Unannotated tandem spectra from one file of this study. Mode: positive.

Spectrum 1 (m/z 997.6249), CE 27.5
m/e, I
86.0970, 0.25
104.1074, 0.03
125.0000, 0.17
184.0734, 1.00
520.3401, 0.19

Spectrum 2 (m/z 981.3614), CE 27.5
m/e, I
212.0942, 0.12
213.1016, 0.08
225.1020, 0.28
227.1175, 0.07
240.1256, 1.00
241.1333, 0.58
251.0812, 0.05
253.0973, 0.05
265.0968, 0.08
267.1128, 0.07
293.0913, 0.08
295.1074, 0.12
311.1023, 0.12
339.0971, 0.16
607.2186, 0.37
625.2297, 0.22
639.2449, 0.41
657.2554, 0.71

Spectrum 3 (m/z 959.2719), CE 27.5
m/e, I
98.9758, 0.25
116.9862, 0.26
128.9860, 0.14
134.9965, 0.25
146.9964, 0.20
219.0173, 0.23
237.0281, 0.78
241.0382, 0.14
267.0538, 0.19
272.0566, 0.14
287.0800, 0.45
290.0670, 0.16
311.0800, 0.22
329.0905, 0.34
413.1117, 0.99
455.1224, 1.00
473.1333, 0.11
499.1176, 0.61

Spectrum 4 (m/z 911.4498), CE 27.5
m/e, I
84.9603, 0.10
98.9758, 0.06
116.9862, 0.06
134.9966, 0.04
143.0015, 0.05
146.9965, 0.04
161.0122, 0.13
162.9915, 0.05
198.9585, 0.04
201.0072, 0.09
240.9687, 0.03
264.9691, 0.07
282.9794, 0.15
300.9897, 0.10
317.1788, 0.23
335.1892, 0.10
617.2300, 1.00

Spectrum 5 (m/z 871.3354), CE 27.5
m/e, I
85.0291, 0.09
97.0290, 0.03
285.1097, 0.45
365.1255, 0.05
447.1626, 1.00

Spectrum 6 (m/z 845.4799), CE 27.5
m/e, I
86.0498, 0.01
114.9592, 0.01
119.0565, 0.01
234.8970, 0.01
240.0883, 0.01
542.6414, 0.01
675.7162, 0.01
759.4116, 0.02
845.4808, 1.00

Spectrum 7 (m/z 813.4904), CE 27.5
m/e, I
71.9181, 0.01
151.0981, 0.02
163.8749, 0.01
321.9541, 0.01
389.3724, 0.02
570.5984, 0.02
691.8942, 0.01
692.0493, 0.02
813.4917, 1.00

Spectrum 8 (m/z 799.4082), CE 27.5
m/e, I
133.1013, 0.03
411.1987, 1.00

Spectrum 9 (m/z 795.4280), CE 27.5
m/e, I
67.0550, 0.01
82.0335, 0.01
267.0907, 0.02
285.1008, 0.02
485.1714, 0.01
517.2043, 0.01
691.4047, 0.03
795.4285, 1.00

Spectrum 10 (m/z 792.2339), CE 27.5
m/e, I
81.0341, 0.05
107.0495, 0.24
109.0288, 0.03
127.0392, 0.05
137.0234, 1.00
397.0922, 0.03

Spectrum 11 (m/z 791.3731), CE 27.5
m/e, I
56.9656, 0.04
98.9758, 0.05
116.9861, 0.04
235.0997, 0.04
241.1110, 0.04
253.1109, 0.40
259.1216, 0.08
271.1214, 0.31
295.1214, 0.05
313.1320, 0.04
415.1635, 1.00

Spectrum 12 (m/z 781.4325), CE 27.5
m/e, I
56.9657, 0.12
154.9417, 0.05
168.9571, 0.04
172.9523, 0.19
186.9679, 0.50
190.9629, 0.15
204.9785, 0.55
209.9833, 0.05
228.9787, 0.08
242.9941, 0.13
317.1788, 0.55
335.1893, 0.35
358.2049, 0.09
411.1592, 0.05
453.1716, 0.13
467.1848, 0.06
471.1820, 0.38
485.1977, 1.00

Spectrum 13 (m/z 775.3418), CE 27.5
m/e, I
56.9657, 0.31
98.9757, 0.44
116.9860, 0.41
131.0017, 0.21
134.9964, 0.23
146.9963, 0.24
149.0121, 0.48
158.9968, 0.25
170.9966, 0.30
177.0070, 0.45
189.0072, 0.54
279.0389, 0.28
293.0543, 0.47
317.1789, 0.22
321.0491, 1.00
437.0951, 0.24
455.1071, 0.46
715.3206, 0.39

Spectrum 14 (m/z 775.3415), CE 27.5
m/e, I
56.9656, 0.25
98.9758, 0.47
116.9862, 0.44
131.0016, 0.28
134.9964, 0.22
146.9964, 0.24
149.0122, 0.44
158.9964, 0.24
170.9964, 0.22
177.0071, 0.39
189.0070, 0.42
219.0177, 0.22
279.0388, 0.22
293.0543, 0.34
321.0492, 1.00
437.0969, 0.27
455.1073, 0.48
715.3210, 0.42

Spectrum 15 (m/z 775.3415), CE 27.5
m/e, I
56.9656, 0.25
98.9758, 0.47
116.9862, 0.44
131.0016, 0.28
134.9964, 0.22
146.9964, 0.24
149.0122, 0.44
158.9964, 0.24
170.9964, 0.22
177.0071, 0.39
189.0070, 0.42
219.0177, 0.22
279.0388, 0.22
293.0543, 0.34
321.0492, 1.00
437.0969, 0.27
455.1073, 0.48
715.3210, 0.42

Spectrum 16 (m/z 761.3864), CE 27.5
m/e, I
61.0294, 0.01
67.0549, 0.02
79.0550, 0.01
91.0550, 0.01
133.1012, 0.01
295.3128, 0.01
421.3628, 0.01
430.9773, 0.01
535.2658, 0.02
761.3876, 1.00

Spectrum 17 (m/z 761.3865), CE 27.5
m/e, I
67.0551, 0.01
69.0710, 0.01
79.0551, 0.01
81.0709, 0.01
86.0920, 0.01
91.0549, 0.01
95.0491, 0.01
95.0866, 0.01
105.0704, 0.01
107.0869, 0.01
117.9525, 0.01
269.3069, 0.01
294.7596, 0.01
309.0640, 0.01
441.7716, 0.01
483.1613, 0.01
611.8470, 0.01
761.3874, 1.00

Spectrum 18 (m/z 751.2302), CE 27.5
m/e, I
56.9656, 0.41
146.9965, 0.13
212.9738, 0.39
219.0172, 0.12
233.0485, 0.21
237.0278, 0.31
251.0592, 0.17
273.0793, 0.32
285.1372, 0.24
291.0913, 0.22
309.1369, 0.23
353.0363, 0.19
371.0470, 0.35
411.1693, 0.30
429.1794, 0.25
509.1362, 0.12
707.2402, 1.00
751.2300, 0.56

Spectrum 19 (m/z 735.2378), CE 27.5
m/e, I
56.9656, 0.11
98.9758, 0.27
116.9862, 0.24
128.9859, 0.09
134.9965, 0.17
146.9964, 0.12
158.9966, 0.09
161.0122, 0.10
170.9964, 0.07
177.0070, 0.18
219.0175, 0.18
237.0281, 0.44
301.0956, 0.55
319.1063, 1.00
342.1227, 0.08
343.1062, 0.50
361.1169, 0.57
387.0962, 0.29

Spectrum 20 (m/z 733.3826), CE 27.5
m/e, I
56.9657, 0.60
84.9603, 0.13
98.9758, 0.15
116.9862, 0.18
134.9966, 0.14
144.9807, 0.13
146.9964, 0.14
162.9915, 0.26
503.3407, 0.20
515.3497, 0.14
533.3517, 0.42
575.3615, 0.15
587.3610, 0.16
603.3569, 0.18
673.3604, 0.19
691.3728, 1.00
709.3835, 0.17
733.3842, 0.24

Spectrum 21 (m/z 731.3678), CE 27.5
m/e, I
56.9657, 0.86
84.9603, 0.15
98.9759, 0.16
116.9862, 0.14
144.9807, 0.12
146.9965, 0.14
162.9916, 0.30
501.3279, 0.17
513.3256, 0.18
531.3359, 0.44
573.3455, 0.14
585.3470, 0.16
601.3419, 0.23
671.3472, 0.19
689.3570, 1.00
707.3688, 0.19
712.3693, 0.12
731.3705, 0.18

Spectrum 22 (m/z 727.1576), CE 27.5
m/e, I
56.9656, 0.25
98.9758, 0.31
116.9862, 0.29
128.9861, 0.13
134.9965, 0.17
146.9965, 0.15
158.9966, 0.12
161.0122, 0.12
177.0071, 0.21
219.0173, 0.22
237.0281, 0.50
273.0800, 0.11
301.0956, 0.58
319.1063, 1.00
343.1061, 0.52
361.1169, 0.61
371.0474, 0.09
387.0962, 0.67

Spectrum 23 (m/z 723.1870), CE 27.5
m/e, I
98.9758, 0.19
116.9862, 0.17
146.9966, 0.13
158.9962, 0.11
170.9963, 0.12
177.0071, 0.17
189.0070, 0.20
201.0069, 0.41
219.0176, 0.37
237.0280, 0.19
243.0175, 0.16
261.0281, 0.75
279.0387, 0.48
291.0382, 0.15
321.0492, 0.28
381.0707, 0.21
399.0808, 0.25
441.0915, 1.00

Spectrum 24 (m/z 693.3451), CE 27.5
m/e, I
67.0551, 0.01
75.0445, 0.01
79.0549, 0.01
81.0335, 0.01
98.9762, 0.01
110.9753, 0.01
116.9860, 0.01
128.9862, 0.01
149.0117, 0.01
158.9964, 0.01
170.9967, 0.01
177.0065, 0.01
189.0077, 0.01
293.0547, 0.01
321.0508, 0.02
455.1102, 0.01
476.3326, 0.01
693.3450, 1.00

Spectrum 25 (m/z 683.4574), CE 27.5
m/e, I
77.0091, 0.12
95.0195, 0.09
215.1129, 0.32
217.1238, 0.05
227.1126, 0.07
233.1232, 0.14
241.1284, 0.07
243.1442, 0.34
253.1284, 0.39
259.0963, 0.06
261.1553, 0.11
271.1390, 0.48
317.1960, 0.12
335.2064, 0.53
353.2170, 0.78
371.2278, 1.00
394.2436, 0.14
683.4572, 0.22

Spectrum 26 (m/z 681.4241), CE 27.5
m/e, I
56.9657, 0.13
241.1111, 0.25
253.1110, 0.48
259.1218, 0.38
271.1216, 1.00
289.1320, 0.06
294.1371, 0.06
467.2682, 0.72

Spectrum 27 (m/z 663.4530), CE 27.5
m/e, I
57.0708, 0.47
69.9599, 0.07
91.0548, 0.06
147.1169, 0.06
153.0700, 0.04
233.0360, 0.06
251.0468, 0.15
327.0781, 0.96
383.1405, 0.79
439.2032, 0.67
495.2661, 0.79
551.3284, 1.00
607.3902, 0.56
663.4571, 0.12

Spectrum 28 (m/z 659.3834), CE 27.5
m/e, I
56.9656, 0.42
203.0591, 0.09
217.0743, 0.11
231.0896, 0.13
239.0960, 0.08
255.0905, 0.21
267.0904, 0.27
269.1061, 0.45
273.0999, 0.15
285.1009, 0.45
287.1163, 0.24
309.1382, 0.10
331.1571, 0.10
349.1685, 0.53
367.1791, 1.00
385.1885, 0.10
390.1954, 0.21
659.3842, 0.34

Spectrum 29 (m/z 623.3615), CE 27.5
m/e, I
56.9656, 0.24
79.0548, 0.14
146.9960, 0.05
149.0226, 0.03
173.0485, 0.05
189.0433, 0.04
199.0640, 0.04
203.0591, 0.04
217.0750, 0.05
225.0435, 0.05
243.0906, 0.13
261.1011, 0.10
281.1059, 0.03
331.1576, 0.66
349.1684, 1.00
367.1790, 0.13
372.1844, 0.21
623.3608, 0.76

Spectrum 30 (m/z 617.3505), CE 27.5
m/e, I
56.9656, 0.01
81.0706, 0.02
95.0194, 0.02
303.2537, 0.02
321.2633, 0.03
333.2645, 0.02
339.2757, 0.02
351.2826, 0.02
369.2909, 0.03
495.3262, 0.02
513.3373, 0.05
531.3484, 0.06
537.3402, 0.07
555.3496, 0.11
573.3588, 0.19
581.3295, 0.08
599.3398, 0.32
617.3505, 1.00

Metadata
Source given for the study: Taraxacum mongolicum
MS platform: Q Exactive
Dataset: Reference metabolome of Taraxacum mongolicum, several tissues, redundant spectra removed
